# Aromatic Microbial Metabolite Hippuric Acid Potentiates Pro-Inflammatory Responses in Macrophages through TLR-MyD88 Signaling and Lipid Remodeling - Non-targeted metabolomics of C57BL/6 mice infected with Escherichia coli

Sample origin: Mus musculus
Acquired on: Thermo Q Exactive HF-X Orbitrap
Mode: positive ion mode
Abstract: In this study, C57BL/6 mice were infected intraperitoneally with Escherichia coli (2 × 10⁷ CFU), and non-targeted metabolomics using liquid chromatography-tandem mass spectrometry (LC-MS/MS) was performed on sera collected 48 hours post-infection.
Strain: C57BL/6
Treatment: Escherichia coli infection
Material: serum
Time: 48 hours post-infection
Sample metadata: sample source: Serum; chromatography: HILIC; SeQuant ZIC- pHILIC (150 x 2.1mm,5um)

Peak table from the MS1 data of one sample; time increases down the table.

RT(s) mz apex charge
155 485.3595 3.0e5 -
156 246.2069 1.9e6 -
157 118.0866 5.9e6 -
157 267.1725 3.4e5 -
157 173.1653 3.3e5 -
157 159.1172 3.0e5 -
160 135.1019 4.6e6 -
160 442.2904 4.6e5 -
160 702.5638 3.5e5 -
160 236.1134 3.5e5 -
160 571.3492 2.9e5 -
161 496.3129 5.3e5 -
161 365.2078 3.0e5 -
162 194.0817 5.2e6 1
162 166.1442 8.2e5 -
162 480.3094 7.5e5 -
162 234.1527 5.0e5 -
162 147.0557 4.8e5 -
162 361.2745 4.6e5 -
162 256.1661 4.2e5 -
162 180.1599 4.0e5 -
162 480.3457 3.8e5 -
162 480.2789 3.8e5 -
162 533.0409 3.4e5 -
162 448.3429 3.1e5 -
162 496.2771 3.0e5 -
163 114.0916 6.9e6 -
163 344.2285 6.9e5 -
163 300.2028 5.3e5 -
163 143.0819 5.0e5 -
163 483.3285 4.7e5 -
163 79.0214 4.3e5 -
163 330.1702 3.8e5 -
163 444.3690 3.8e5 -
163 533.3266 3.3e5 -
163 175.0871 3.1e5 -
164 502.2936 5.0e6 1
164 478.2937 4.3e6 1
164 149.1177 1.9e6 -
164 83.0606 1.5e6 -
164 496.3577 1.4e6 -
164 136.1124 1.2e6 -
164 122.0968 1.2e6 -
164 224.0381 1.2e6 -
164 89.0600 1.2e6 -
164 73.0650 1.1e6 -
164 313.1762 5.8e5 -
164 478.3295 5.7e5 -
164 248.2225 5.5e5 -
164 500.2778 5.5e5 -
164 540.3669 4.9e5 -
164 253.1803 3.3e5 -
164 389.2544 3.2e5 -
165 526.2937 6.6e6 1
165 55.1480 6.4e6 -
165 55.1484 4.5e6 -
165 416.3376 2.5e6 1
165 212.1497 2.3e6 -
165 239.1493 2.2e6 -
165 442.3534 1.8e6 1
165 468.3094 1.5e6 1
165 210.0798 1.5e6 -
165 499.3490 1.4e6 -
165 401.3463 1.3e6 -
165 482.3614 1.0e6 1
165 344.2801 9.1e5 -
165 133.0863 8.3e5 -
165 196.1265 7.7e5 -
165 342.2644 7.1e5 -
165 496.3682 7.0e5 -
165 546.3469 6.3e5 -
165 527.3807 5.3e5 -
165 379.2120 4.5e5 -
165 332.1861 4.0e5 -
165 130.3344 3.5e5 -
165 219.1749 2.9e5 -
166 388.3061 6.1e6 1
166 482.1245 4.7e6 1
166 251.1030 4.6e6 -
166 50.5444 4.3e6 -
166 167.1070 4.2e6 -
166 146.0815 3.7e6 -
166 124.0856 3.7e6 -
166 50.5448 3.4e6 -
166 414.3220 3.1e6 1
166 148.0430 3.0e6 -
166 229.1551 2.7e6 -
166 370.2957 1.9e6 1
166 496.3620 1.8e6 -
166 203.1282 1.8e6 -
166 316.2487 1.8e6 -
166 412.3063 1.7e6 -
166 539.2497 1.7e6 -
166 482.3249 1.5e6 -
166 355.2636 1.4e6 -
166 185.1177 1.4e6 -
166 456.3324 1.3e6 -
166 198.0766 1.3e6 -
166 203.1783 1.3e6 -
166 544.0378 1.2e6 -
